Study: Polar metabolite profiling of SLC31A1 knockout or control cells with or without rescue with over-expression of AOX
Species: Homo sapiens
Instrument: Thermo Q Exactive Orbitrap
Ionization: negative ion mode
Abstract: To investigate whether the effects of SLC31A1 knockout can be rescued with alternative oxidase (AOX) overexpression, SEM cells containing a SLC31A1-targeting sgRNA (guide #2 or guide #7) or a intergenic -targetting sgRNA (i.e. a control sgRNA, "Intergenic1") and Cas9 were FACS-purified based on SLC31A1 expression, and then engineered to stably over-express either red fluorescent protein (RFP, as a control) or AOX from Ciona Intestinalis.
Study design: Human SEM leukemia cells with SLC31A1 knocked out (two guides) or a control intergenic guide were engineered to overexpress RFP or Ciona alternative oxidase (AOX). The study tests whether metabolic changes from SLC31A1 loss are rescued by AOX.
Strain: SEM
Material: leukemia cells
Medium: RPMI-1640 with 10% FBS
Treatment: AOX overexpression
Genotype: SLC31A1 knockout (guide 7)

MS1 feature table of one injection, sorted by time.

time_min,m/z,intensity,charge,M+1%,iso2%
8.82,417.068,3.1e5,-,-,-
8.84,175.315,9.4e5,-,-,-
8.84,253.003,6.9e5,-,-,-
8.84,272.089,5.4e5,-,-,-
8.84,264.073,5.2e5,1,3,-
8.84,471.071,3.5e5,1,9,-
8.84,549.059,3.0e5,-,-,-
8.84,339.960,2.6e5,-,-,-
8.84,322.049,2.5e5,-,-,-
8.86,351.103,1.5e5,-,-,-
8.86,376.006,7.9e4,-,-,-
8.87,83.014,1.2e6,-,-,-
8.87,174.733,9.1e5,-,-,-
8.87,119.035,5.8e5,-,-,-
8.87,311.063,4.1e5,-,-,-
8.87,557.138,2.8e5,-,-,-
8.89,544.070,8.8e4,-,-,-
8.89,73.029,8.6e5,-,-,-
8.89,234.992,3.8e5,-,-,-
8.89,226.997,3.6e5,-,-,-
8.89,309.047,3.4e5,-,-,-
8.89,407.014,3.1e5,-,-,-
8.89,354.065,2.6e5,-,-,-
8.92,361.048,8.7e5,-,-,-
8.92,393.014,4.9e5,-,-,-
8.92,334.077,4.9e5,-,-,-
8.92,231.063,4.0e5,-,-,-
8.92,389.014,3.9e5,-,-,-
8.92,350.049,3.5e5,-,-,-
8.92,347.061,3.4e5,-,-,-
8.94,410.103,7.0e5,-,-,-
8.94,128.007,5.6e5,-,-,-
8.94,441.089,5.4e5,-,-,-
8.94,332.076,4.9e5,-,-,-
8.94,327.048,4.5e5,-,-,-
8.94,301.043,3.8e5,-,-,-
8.94,247.094,3.2e5,-,-,-
8.94,496.094,2.8e5,-,-,-
8.97,131.035,1.1e6,-,-,-
8.97,235.046,4.4e5,-,-,-
